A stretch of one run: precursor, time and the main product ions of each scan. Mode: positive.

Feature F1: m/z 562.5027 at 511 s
- dominant: 540.4103 550.8793 551.3846 553.9324 558.8893 559.3926 559.8865 560.3734
- intermediate: 115.1087 173.1551 207.0164 289.2279 339.2154 539.9232 550.3811 554.4308 554.9441 560.8798

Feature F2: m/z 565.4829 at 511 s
- dominant: 173.1518 553.9276 554.4262 562.3669 562.4418 562.9431 563.4437
- intermediate: 115.1127 117.0893 243.1695 289.2362 337.1104 365.1441 539.9136 540.4101 562.8647 563.3707 563.9512

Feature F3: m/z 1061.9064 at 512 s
- dominant: 115.1117 173.1537 231.1955 289.2379
- intermediate: 117.0907 159.1376 174.1566 175.1323 232.1986 233.1753 249.2030 290.2408 291.2164 307.2479 347.2784 405.3238 463.3605
- minor: 189.1462

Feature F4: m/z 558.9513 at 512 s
- dominant: 115.1097 550.3818 550.8784 551.3815 553.9342 555.3932
- intermediate: 173.1545 174.1543 191.0157 231.1954 247.0511 249.0447 251.1693 289.2377 321.2356 405.3163 551.8860 554.4323

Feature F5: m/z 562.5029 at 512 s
- dominant: 173.1530 550.3823 550.8773 551.3804 552.3830 553.9264 554.4362 558.9020 558.9554 559.3862 559.8945 560.3574 560.8665
- intermediate: 231.1980 233.1750 405.3317 424.3325 554.9240

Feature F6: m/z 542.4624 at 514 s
- dominant: 115.1114 117.0903 173.1541 231.1967 233.1736 269.7162 539.9117 540.4152
- intermediate: 175.1321 214.1540 243.1754 270.2207 289.2374 291.2178 298.7405 299.2381 301.2198 540.9171

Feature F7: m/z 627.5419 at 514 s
- dominant: 135.0828 157.1202 175.1395 204.1600 235.1632 337.1111 351.2578 363.2449 470.3974 543.3749 553.3679 553.8760 609.5667 618.9548 619.4562 619.9546 621.4294 624.7941

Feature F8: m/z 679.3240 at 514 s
- dominant: 337.1037 365.1357 366.1380
- intermediate: 338.1079 367.1372
- minor: 92.8818 109.0983 173.1481 231.1986 237.1063 243.1788 252.8597 254.8808 261.1015 296.8990 337.1569 428.8657 511.9437

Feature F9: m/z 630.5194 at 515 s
- dominant: 215.1660 619.4724 627.4716 627.9704 628.4777
- intermediate: 117.0945 129.0964 157.1209 273.2019 283.2713 527.3619 611.4678 618.9585 619.9673 621.4359 621.4986 621.9475 628.9827

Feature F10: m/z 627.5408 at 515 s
- dominant: 157.1218 166.1259 192.1632 215.1628 290.2296 290.7285 319.7442 614.8701 618.9559 619.4567 619.9727 621.4314 624.4714
- intermediate: 173.1639 177.1212 205.1812 261.1884 624.4267

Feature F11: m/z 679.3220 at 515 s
- dominant: 337.1043 365.1350
- intermediate: 338.1099 366.1373
- minor: 121.0988 205.9223 262.9328 272.6999 298.7415 311.2899 313.2785 328.2722 357.2565 364.4359 367.1442 443.8373 676.4611 677.5045

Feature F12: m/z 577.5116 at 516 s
- dominant: 173.1513 243.1738 261.1118 365.1306 568.9356 569.4408 569.9326 575.3980
- intermediate: 115.1121 214.1512 262.1064 289.2338 299.2470 330.2348 337.0964 405.3299 560.4182 571.4152

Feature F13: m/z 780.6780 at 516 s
- dominant: 117.0910 173.1511 231.1901 233.1741 292.2345 337.1085 365.1299 371.2478 423.3477 596.4727 738.8494 743.0327
- intermediate: 116.1175 139.9108 153.1612 174.1576 371.2766 777.6147

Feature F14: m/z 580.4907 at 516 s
- dominant: 173.1550 568.9307 569.4379 569.9382 571.9061 577.4494 577.9475 578.4520
- intermediate: 99.0789 115.1141 174.1590 214.1583 231.1969 269.7159 327.7591 330.2455 571.4141 572.4092

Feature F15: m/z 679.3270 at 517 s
- dominant: 337.1052 365.1357
- intermediate: 338.1069 366.1398
- minor: 139.0748 175.1301 233.1674 257.2542 283.2715 334.8718 347.2807 363.2450 364.7129 365.8757 368.1458 447.3625 589.3900 677.4641

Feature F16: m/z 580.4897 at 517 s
- dominant: 568.9303 569.4323 577.4479 577.9480 578.4466
- intermediate: 115.1108 173.1528 214.1545 231.1951 243.1756 269.7180 272.1956 289.2398 299.2417 569.9376 571.4092 571.9108 578.9502

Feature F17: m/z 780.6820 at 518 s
- dominant: 115.1102 117.0886 173.1539 175.1256 185.1317 231.1940 233.1758 339.2153 365.1348 369.2558 443.8622 465.3672 485.3479 743.5367 772.0625 772.5696 777.5089 778.5436

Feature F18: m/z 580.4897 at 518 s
- dominant: 173.1532 568.9312 569.4358 571.4113 577.4473 577.9482 578.4487
- intermediate: 115.1110 117.0903 214.1553 231.1943 243.1770 269.7173 272.1963 298.7394 569.9368 571.9171 578.9550

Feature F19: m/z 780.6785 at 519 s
- dominant: 115.1112 117.0904 173.1530 175.1322 231.1970 233.1738 289.2276 365.1372 772.0810 772.5811 773.5923
- intermediate: 174.1527 185.1307 328.2721 337.1030 438.3463 775.0608 777.5278

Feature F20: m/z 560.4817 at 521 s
- dominant: 115.1115 117.0910 173.1537 175.1330 233.1730 291.2160
- intermediate: 115.0746 116.1136 174.1566 176.1377 231.1955 234.1807 349.2561 350.2619 407.2983 465.3419 466.3441 523.3839

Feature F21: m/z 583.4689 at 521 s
- dominant: 579.9263 580.4272 580.9293
- intermediate: 115.1112 173.1538 214.1551 243.1768 272.1971 571.4135 571.9138 572.4136 581.4298 581.9297
- minor: 174.1564 231.1967 301.2212 330.2373 330.7404

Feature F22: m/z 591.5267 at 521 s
- dominant: 115.1103 116.1177 117.0910 173.1531 174.1613 231.1946 305.0871 337.1070 579.3945 579.9122 580.4024 582.9473 583.4456 583.9476 587.9102 588.4157 588.9156 589.4147

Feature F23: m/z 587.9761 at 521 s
- dominant: 115.1118 117.0907 173.1522 231.1970 305.0890 307.0950 367.2542 405.3030 579.3995 579.8986 580.4001 580.9015 581.4217 582.9453 583.4545 584.4225 585.4163
- intermediate: 272.1915

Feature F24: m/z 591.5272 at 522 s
- dominant: 173.1544 582.9508 587.9078 588.4150 588.9120 589.3900 589.4029
- intermediate: 115.0706 115.1110 117.0898 289.2371 568.9360 569.4320 579.8931 580.3964 580.9032 583.4505 589.8845

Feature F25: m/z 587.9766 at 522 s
- dominant: 173.1530 231.1951 280.1838 338.7252 579.3987 579.8992 580.9061 582.9457 584.4078 584.9057 586.0963
- intermediate: 117.0917 251.1643 295.2234 337.1033 365.1354 583.4470 583.9366

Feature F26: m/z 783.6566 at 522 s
- dominant: 173.1525 780.5963 781.0960 781.5973 782.0966
- intermediate: 115.1115 117.0899 231.1985 233.1735
- minor: 115.0761 174.1591 269.7205 272.2012 289.2309 311.2233 330.2422 337.0971 768.5864

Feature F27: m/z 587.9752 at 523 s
- dominant: 115.1135 117.0883 173.1524 251.1619 338.2274 503.3011 579.3992 579.8999 580.3985 582.9448 583.4567 584.4041 586.4420
- intermediate: 223.1409 231.1992 295.2246 337.0966 584.9090

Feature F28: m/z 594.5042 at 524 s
- dominant: 591.4630 591.9642 592.4682
- intermediate: 117.0944 173.1533 231.1958 371.3075 568.9333 569.4296 582.9475 583.4532 583.9480 590.8914 591.3853 591.8934 592.9672
- minor: 269.7224 301.2176

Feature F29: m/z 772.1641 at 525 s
- dominant: 115.1128 117.0894 159.1345 173.1525 174.1575 231.1959 232.1819 233.1735 264.2734 289.2362 299.2333 328.7660 347.2865 349.2538 386.2896 473.3605 560.4371 582.4037

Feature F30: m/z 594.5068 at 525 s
- dominant: 591.4609 591.9647 592.4648
- intermediate: 115.1131 173.1537 329.2348 335.2214 365.1423 407.3137 568.9520 569.4344 583.4498 583.9539 584.4479 590.8926 591.3879 591.8912 592.9645

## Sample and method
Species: Homo sapiens
Acquired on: maXis
Material: skin swab
Study: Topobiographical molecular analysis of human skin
